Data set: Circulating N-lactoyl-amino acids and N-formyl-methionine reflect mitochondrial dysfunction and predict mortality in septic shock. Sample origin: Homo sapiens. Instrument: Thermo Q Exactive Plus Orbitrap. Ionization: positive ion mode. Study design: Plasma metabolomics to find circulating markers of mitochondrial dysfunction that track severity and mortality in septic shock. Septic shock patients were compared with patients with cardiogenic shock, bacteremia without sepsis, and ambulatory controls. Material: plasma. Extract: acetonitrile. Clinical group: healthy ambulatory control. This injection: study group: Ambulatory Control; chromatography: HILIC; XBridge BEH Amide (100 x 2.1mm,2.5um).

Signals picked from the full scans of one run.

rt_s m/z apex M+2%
157 488.277 1.4e5 -
157 188.014 1.1e5 -
157 234.043 1.1e5 -
157 470.288 9.6e4 -
157 232.064 7.9e4 -
157 330.227 7.5e4 -
159 150.058 5.6e5 -
159 237.038 4.5e4 -
160 86.060 5.9e5 -
160 113.071 8.9e4 -
160 90.037 5.5e4 -
160 171.088 4.2e4 -
160 327.200 4.2e4 -
161 432.311 8.8e5 -
161 358.259 5.6e5 -
161 199.083 2.4e5 -
161 526.265 1.4e5 -
161 221.064 1.2e5 -
161 465.113 7.9e4 -
161 533.325 7.7e4 -
161 421.149 6.7e4 -
161 211.119 6.6e4 -
161 208.111 5.5e4 -
161 207.024 5.4e4 -
161 128.107 4.9e4 -
162 116.071 5.4e5 -
162 167.093 2.7e5 -
162 267.077 1.2e5 -
162 361.219 8.4e4 -
162 139.050 5.0e4 -
162 283.051 4.1e4 -
164 146.081 5.7e5 -
166 88.076 3.2e5 -
166 204.134 2.1e5 -
166 142.061 1.0e5 -
166 245.096 9.7e4 -
166 158.081 9.5e4 -
166 168.063 6.2e4 -
166 310.186 5.0e4 -
166 440.181 4.5e4 -
167 467.348 1.5e5 -
167 494.285 1.0e5 -
167 434.317 4.1e4 -
169 289.220 1.1e6 -
169 512.335 1.1e6 -
169 438.176 1.0e6 -
169 146.081 9.6e5 -
169 140.082 7.9e5 -
169 300.217 7.6e5 -
169 128.082 7.5e5 -
169 572.289 3.7e5 -
169 271.165 3.1e5 -
169 85.028 1.6e5 -
169 415.303 1.3e5 -
169 359.262 1.1e5 -
169 154.098 9.8e4 -
169 107.967 9.7e4 -
169 235.119 8.6e4 -
169 212.103 6.8e4 -
169 290.230 5.1e4 -
169 288.200 4.8e4 -
169 199.108 4.2e4 -
169 229.143 4.0e4 -
170 452.328 7.8e4 -
170 189.055 4.7e4 -
170 288.234 4.2e4 -
170 332.183 4.1e4 -
171 135.997 1.3e5 -
171 167.074 9.4e4 -
171 356.243 9.4e4 -
171 248.168 8.7e4 -
171 234.085 5.8e4 -
172 132.987 1.5e5 -
172 291.223 1.3e5 -
172 290.223 9.9e4 -
172 599.226 7.5e4 -
172 137.046 7.1e4 -
172 272.111 6.0e4 -
172 514.340 5.5e4 -
172 550.291 5.5e4 -
172 291.214 4.8e4 -
172 474.310 4.2e4 -
172 198.062 4.0e4 -
173 140.082 1.1e6 -
173 171.149 8.9e5 -
173 114.091 4.7e5 -
173 414.300 4.5e5 -
173 534.316 3.2e5 -
173 443.131 3.0e5 -
173 360.274 2.2e5 -
173 573.292 1.2e5 -
173 577.244 1.1e5 -
173 174.055 8.7e4 -
173 513.289 7.6e4 -
173 403.088 6.3e4 -
173 172.097 5.6e4 -
173 309.121 5.0e4 -
173 294.150 4.7e4 -
173 207.105 4.5e4 -
173 464.129 4.5e4 -
